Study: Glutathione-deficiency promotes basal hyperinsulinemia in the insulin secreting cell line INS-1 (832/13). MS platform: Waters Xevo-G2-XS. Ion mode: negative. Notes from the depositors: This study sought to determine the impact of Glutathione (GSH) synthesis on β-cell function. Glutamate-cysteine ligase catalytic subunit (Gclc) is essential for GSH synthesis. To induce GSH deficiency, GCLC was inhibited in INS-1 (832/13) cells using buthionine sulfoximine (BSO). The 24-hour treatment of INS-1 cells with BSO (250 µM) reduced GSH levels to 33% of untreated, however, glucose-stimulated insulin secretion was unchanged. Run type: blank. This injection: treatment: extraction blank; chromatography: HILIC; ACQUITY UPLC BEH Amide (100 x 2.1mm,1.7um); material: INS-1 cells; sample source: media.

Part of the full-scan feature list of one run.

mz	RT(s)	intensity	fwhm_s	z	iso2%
232.925	15	1.6e5	17	-	-
256.958	19	7.7e4	5	-	-
248.973	21	1.3e5	2	-	-
387.154	21	6.1e4	2	1	-
398.933	21	9.8e4	2	1	-
239.068	22	2.6e5	2	1	-
346.974	23	2.3e6	2	1	-
368.976	23	1.9e6	2	1	-
280.983	23	5.3e5	2	1	-
347.314	23	5.0e4	1	-	-
187.006	24	2.1e6	2	1	3
421.226	24	1.0e6	1	1	4
321.209	24	1.7e5	2	1	-
307.195	24	6.1e4	2	1	-
226.018	24	6.0e4	1	-	-
187.255	24	5.7e4	1	-	-
293.180	24	1.3e6	2	1	3
337.205	24	1.4e5	2	1	-
279.163	24	1.2e5	2	-	-
395.260	24	6.8e4	2	1	-
107.048	24	5.2e4	1	1	-
265.149	25	2.8e6	2	1	5
309.175	25	3.1e5	2	1	-
465.305	25	9.9e4	2	1	8
969.558	25	6.1e4	1	1	-
558.263	25	5.8e4	2	1	5
473.287	25	5.0e6	2	-	-
474.287	25	2.7e6	2	-	-
473.503	25	6.8e5	2	1	-
353.201	25	3.0e5	1	1	4
473.783	25	1.7e5	2	-	-
474.791	25	1.4e5	2	1	-
457.251	25	1.2e5	1	1	-
239.068	26	1.7e5	2	1	-
474.688	26	9.8e4	2	-	-
425.258	26	7.8e4	2	1	-
209.084	26	5.4e4	2	1	-
397.226	26	2.4e5	2	1	-
250.144	26	1.1e6	1	1	1
367.229	26	6.2e4	3	1	5
365.140	27	8.3e4	3	1	-
469.284	27	5.6e4	1	1	-
461.221	27	5.0e4	2	1	-
340.203	27	2.3e6	2	-	-
341.201	27	5.5e5	2	-	-
226.018	27	1.9e5	2	1	-
441.252	27	1.3e5	2	1	6
340.539	27	9.8e4	2	-	-
687.373	27	8.2e4	2	1	16
407.187	27	7.0e4	2	1	-
327.184	27	1.8e6	2	1	-
325.364	27	1.6e6	2	1	8
325.601	27	4.1e5	2	-	-
326.518	27	2.1e5	2	-	-
417.210	27	1.7e5	2	1	5
673.357	27	1.6e5	2	1	14
327.514	27	1.1e5	2	-	-
249.148	27	7.3e4	2	-	-
325.190	27	7.6e6	3	-	-
339.202	27	4.8e6	3	-	-
326.188	27	4.1e6	2	-	-
659.345	27	1.7e5	2	1	13
393.171	27	7.8e4	2	1	-
277.145	27	5.9e4	2	-	-
311.173	28	7.1e6	3	-	-
297.154	28	4.7e6	3	-	-
312.174	28	3.8e6	2	-	-
311.347	28	1.4e6	2	-	-
313.167	28	1.3e6	2	1	-
312.342	28	6.4e5	2	1	-
183.013	28	6.4e5	2	1	4
311.575	28	3.6e5	1	-	-
197.027	28	1.2e5	2	-	-
505.249	28	7.8e4	1	1	11
298.157	28	1.7e6	2	-	-
299.153	28	4.5e5	2	1	1
1175.779	28	2.0e5	2	1	25
645.329	28	1.0e5	2	1	17
485.280	28	7.1e4	2	1	7
298.470	28	7.0e4	2	-	-
631.310	28	5.6e4	2	1	15
337.185	28	5.8e4	3	1	-
915.602	29	4.8e5	1	1	14
913.586	29	1.1e5	2	1	-
323.169	29	1.9e5	2	1	-
559.086	29	1.3e5	1	1	16
549.273	29	1.3e5	1	1	10
461.052	29	9.6e4	2	1	-
359.128	29	5.4e4	2	1	-
485.067	29	5.8e5	1	1	8
255.232	29	2.2e5	6	-	-
309.154	29	1.1e5	3	1	-
387.032	29	1.0e5	2	1	10
379.050	29	8.3e4	1	1	-
477.083	29	7.3e4	2	1	16
403.066	30	1.3e6	2	-	-
251.097	30	7.0e5	1	-	-
405.063	30	1.1e5	1	-	-
295.136	30	9.5e4	3	1	-
252.098	30	6.1e4	2	-	-
